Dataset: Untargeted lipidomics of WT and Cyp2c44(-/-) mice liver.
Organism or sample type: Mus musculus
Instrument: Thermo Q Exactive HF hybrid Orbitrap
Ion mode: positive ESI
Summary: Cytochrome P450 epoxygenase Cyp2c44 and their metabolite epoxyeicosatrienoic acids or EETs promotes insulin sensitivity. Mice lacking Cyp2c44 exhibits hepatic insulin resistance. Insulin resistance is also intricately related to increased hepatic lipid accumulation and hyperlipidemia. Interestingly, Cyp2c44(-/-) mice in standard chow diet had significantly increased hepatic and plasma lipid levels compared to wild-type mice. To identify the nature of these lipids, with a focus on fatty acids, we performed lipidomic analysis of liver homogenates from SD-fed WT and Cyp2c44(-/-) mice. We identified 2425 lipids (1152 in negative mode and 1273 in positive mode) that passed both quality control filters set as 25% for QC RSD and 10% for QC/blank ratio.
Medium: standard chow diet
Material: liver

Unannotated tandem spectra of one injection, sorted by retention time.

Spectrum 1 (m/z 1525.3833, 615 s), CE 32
mass=577.5179;height=100
mass=578.5212;height=56
mass=877.8055;height=51
mass=603.5343;height=51
mass=604.5374;height=36
mass=876.8018;height=33
mass=109.1010;height=19
mass=579.5311;height=12
mass=575.5003;height=10
mass=135.1161;height=9
mass=265.2512;height=8
mass=300.9965;height=8
mass=123.1168;height=7
mass=339.2873;height=7

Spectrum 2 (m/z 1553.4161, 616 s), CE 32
mass=605.5496;height=100
mass=905.8380;height=82
mass=904.8335;height=79
mass=631.5679;height=58
mass=606.5532;height=58
mass=577.5186;height=48
mass=603.5350;height=38
mass=632.5725;height=34
mass=578.5248;height=29
mass=604.5396;height=28
mass=300.9927;height=23
mass=109.1009;height=11
mass=107.0853;height=7
mass=575.4940;height=7

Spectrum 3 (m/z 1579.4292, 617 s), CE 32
mass=631.5677;height=100
mass=603.5370;height=98
mass=213.5984;height=86
mass=931.8496;height=80
mass=632.5707;height=70
mass=930.8469;height=61
mass=604.5358;height=55
mass=300.9899;height=41
mass=601.5143;height=30
mass=184.0730;height=26
mass=577.5140;height=26
mass=633.5748;height=26
mass=865.6553;height=22
mass=286.9063;height=22

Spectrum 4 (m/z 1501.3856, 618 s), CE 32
mass=579.5341;height=100
mass=577.5165;height=73
mass=580.5345;height=56
mass=879.8187;height=52
mass=605.5494;height=50
mass=578.5227;height=46
mass=606.5511;height=43
mass=878.8215;height=40
mass=212.7228;height=31
mass=551.5006;height=28
mass=123.1163;height=18
mass=853.8085;height=16
mass=300.9946;height=15
mass=184.0716;height=14

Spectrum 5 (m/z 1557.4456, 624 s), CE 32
mass=906.8484;height=100
mass=577.5186;height=86
mass=633.5822;height=83
mass=607.5652;height=82
mass=605.5496;height=71
mass=109.1011;height=15
mass=300.9804;height=12
mass=123.1163;height=9
mass=184.0723;height=9
mass=265.2521;height=8
mass=121.1005;height=7
mass=579.5309;height=7
mass=111.1166;height=6
mass=907.8465;height=6

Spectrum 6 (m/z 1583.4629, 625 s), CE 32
mass=933.8671;height=100
mass=633.5810;height=88
mass=932.8669;height=72
mass=634.5848;height=58
mass=659.5930;height=36
mass=603.5353;height=32
mass=577.5186;height=31
mass=184.0732;height=23
mass=631.5685;height=21
mass=604.5388;height=21
mass=605.5477;height=21
mass=632.5679;height=18
mass=660.6007;height=18
mass=578.5222;height=16

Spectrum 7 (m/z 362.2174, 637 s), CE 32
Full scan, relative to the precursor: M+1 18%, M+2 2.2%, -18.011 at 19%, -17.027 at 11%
mass=99.0439;height=100
mass=97.0645;height=84
mass=362.2198;height=52
mass=113.0595;height=46
mass=101.0595;height=44
mass=123.0802;height=33
mass=157.0857;height=28
mass=69.0697;height=28
mass=111.0804;height=27
mass=85.0646;height=23
mass=71.0490;height=22
mass=57.0335;height=22
mass=115.0749;height=21
mass=345.1935;height=21

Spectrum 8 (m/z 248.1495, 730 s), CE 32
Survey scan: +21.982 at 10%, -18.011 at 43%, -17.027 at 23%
mass=97.0647;height=100
mass=137.0958;height=98
mass=113.0594;height=93
mass=71.0492;height=86
mass=101.0594;height=80
mass=171.0653;height=71
mass=213.1116;height=71
mass=99.0439;height=71
mass=111.0799;height=68
mass=111.0437;height=57
mass=85.0645;height=57
mass=231.1231;height=52
mass=153.0905;height=49
mass=59.0491;height=46

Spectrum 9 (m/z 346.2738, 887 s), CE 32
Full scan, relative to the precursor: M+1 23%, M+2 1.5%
mass=216.2297;height=100
mass=135.1157;height=100
mass=109.1009;height=98
mass=93.0699;height=89
mass=346.2763;height=88
mass=67.0542;height=82
mass=81.0698;height=79
mass=95.0854;height=79
mass=97.0646;height=74
mass=147.1161;height=72
mass=69.0698;height=72
mass=111.0803;height=67
mass=107.0855;height=64
mass=91.0542;height=61

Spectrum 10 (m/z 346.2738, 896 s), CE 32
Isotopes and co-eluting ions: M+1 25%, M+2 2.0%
mass=79.0541;height=100
mass=93.0696;height=88
mass=216.2289;height=84
mass=95.0851;height=83
mass=81.0695;height=81
mass=346.2763;height=77
mass=123.0799;height=64
mass=97.0647;height=64
mass=121.1008;height=57
mass=67.0541;height=57
mass=300.9863;height=51
mass=113.0594;height=49
mass=145.1000;height=47
mass=119.0854;height=46
